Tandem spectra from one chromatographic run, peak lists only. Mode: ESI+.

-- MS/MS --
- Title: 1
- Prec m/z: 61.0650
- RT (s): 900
Mass,norm. int. (%)
61.0650,100
61.0109,56
61.0399,28
61.0872,1

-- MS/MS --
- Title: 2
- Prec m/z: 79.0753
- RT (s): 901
Mass,norm. int. (%)
63.9979,100
61.0108,34
62.0187,8
62.9901,4

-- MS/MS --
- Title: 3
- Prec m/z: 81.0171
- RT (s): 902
Mass,norm. int. (%)
81.0172,100
65.9937,58
63.0066,21
64.0145,5
79.0543,2
64.9859,2

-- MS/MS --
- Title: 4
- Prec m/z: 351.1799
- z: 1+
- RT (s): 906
Mass,norm. int. (%)
351.1781,100
287.1641,39
333.1682,34
305.1378,32
333.1323,29
315.1595,27
287.1265,24
259.1331,23
245.1538,22
245.1172,21

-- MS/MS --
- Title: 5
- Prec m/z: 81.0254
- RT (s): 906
Mass,norm. int. (%)
65.9937,100
63.0066,36
64.0144,9
79.0543,4
64.9859,3

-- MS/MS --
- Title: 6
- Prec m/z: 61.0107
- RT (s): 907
Mass,norm. int. (%)
61.0650,100
61.0109,48
61.0399,24
61.0872,1

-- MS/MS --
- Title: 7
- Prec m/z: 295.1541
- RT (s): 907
Mass,norm. int. (%)
295.1526,100
277.1435,37
249.1487,28
231.1382,27
189.1277,20
259.1331,20
235.1333,18
263.1257,17
217.1228,17
249.1125,13

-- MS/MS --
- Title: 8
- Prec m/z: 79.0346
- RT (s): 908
Mass,norm. int. (%)
63.9979,100
61.0108,35
62.0187,8
62.9901,4

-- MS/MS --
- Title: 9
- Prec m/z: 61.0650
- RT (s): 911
Mass,norm. int. (%)
61.0650,100
61.0109,57
61.0399,25

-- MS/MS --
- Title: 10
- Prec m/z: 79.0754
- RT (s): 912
Mass,norm. int. (%)
63.9979,100
61.0108,34
62.0187,8
62.9901,3

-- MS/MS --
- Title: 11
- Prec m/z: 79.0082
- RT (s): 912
Mass,norm. int. (%)
63.9979,100
61.0108,33
62.0187,9
62.9901,3

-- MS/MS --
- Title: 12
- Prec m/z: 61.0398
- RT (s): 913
Mass,norm. int. (%)
61.0650,100
61.0109,44
61.0399,20

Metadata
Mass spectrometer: Q Exactive HF
Preparation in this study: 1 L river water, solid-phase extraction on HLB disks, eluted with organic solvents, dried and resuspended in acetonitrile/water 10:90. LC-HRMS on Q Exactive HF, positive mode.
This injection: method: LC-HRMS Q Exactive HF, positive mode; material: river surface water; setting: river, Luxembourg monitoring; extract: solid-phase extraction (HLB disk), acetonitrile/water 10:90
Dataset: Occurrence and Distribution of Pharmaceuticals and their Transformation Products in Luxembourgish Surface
